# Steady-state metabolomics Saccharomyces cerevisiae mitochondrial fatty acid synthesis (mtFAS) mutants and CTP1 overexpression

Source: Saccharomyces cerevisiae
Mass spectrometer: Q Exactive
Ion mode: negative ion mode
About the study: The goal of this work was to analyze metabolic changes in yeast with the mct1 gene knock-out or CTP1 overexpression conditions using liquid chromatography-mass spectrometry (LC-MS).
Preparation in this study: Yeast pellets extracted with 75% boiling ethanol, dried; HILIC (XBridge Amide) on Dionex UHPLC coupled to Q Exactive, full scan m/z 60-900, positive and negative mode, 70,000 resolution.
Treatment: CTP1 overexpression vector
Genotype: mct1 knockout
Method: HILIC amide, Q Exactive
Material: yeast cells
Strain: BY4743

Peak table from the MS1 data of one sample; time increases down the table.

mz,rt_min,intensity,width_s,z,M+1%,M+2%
181.052,5.46,3.6e6,1,-,-,-
132.021,5.46,3.2e6,1,-,-,-
124.015,5.46,2.8e6,1,-,-,-
144.044,5.46,2.7e6,1,-,-,-
133.052,5.46,1.6e7,2,1,5,13
146.036,5.46,1.4e7,2,-,-,-
116.026,5.46,1.3e7,2,-,-,-
155.037,5.46,8.9e6,1,-,-,-
143.037,5.46,6.6e6,2,-,-,-
106.045,5.46,5.7e6,2,-,-,-
141.021,5.46,3.4e6,1,-,-,-
158.056,5.46,3.2e6,1,-,-,-
195.068,5.46,3.1e6,2,-,-,-
134.051,5.49,9.9e6,2,-,-,-
529.290,5.49,5.1e6,3,-,-,-
137.036,5.50,2.9e6,13,-,-,-
90.010,5.51,1.9e7,1,-,-,-
133.052,5.51,1.6e7,2,-,-,-
146.036,5.51,1.3e7,1,-,-,-
149.047,5.51,8.8e6,1,-,-,-
155.037,5.51,8.0e6,1,-,-,-
120.021,5.51,6.6e6,1,-,-,-
147.032,5.51,6.0e6,1,-,-,-
82.041,5.51,6.0e6,3,-,-,-
159.031,5.51,5.9e6,1,-,-,-
182.047,5.51,5.7e6,1,-,-,-
117.021,5.51,5.1e6,1,-,-,-
205.073,5.51,4.7e6,5,-,-,-
99.020,5.51,4.4e6,1,-,-,-
111.020,5.51,3.3e6,18,-,-,-
134.060,5.51,3.3e6,3,-,-,-
132.021,5.51,3.3e6,1,-,-,-
121.028,5.51,3.2e6,1,-,-,-
229.084,5.51,2.7e6,3,-,-,-
82.030,5.53,6.3e6,5,-,-,-
107.038,5.53,5.7e6,1,-,-,-
528.286,5.53,1.9e7,5,-,-,-
243.062,5.53,1.3e7,3,-,-,-
530.283,5.53,5.9e6,3,1,27,-
279.039,5.53,5.6e6,1,-,-,-
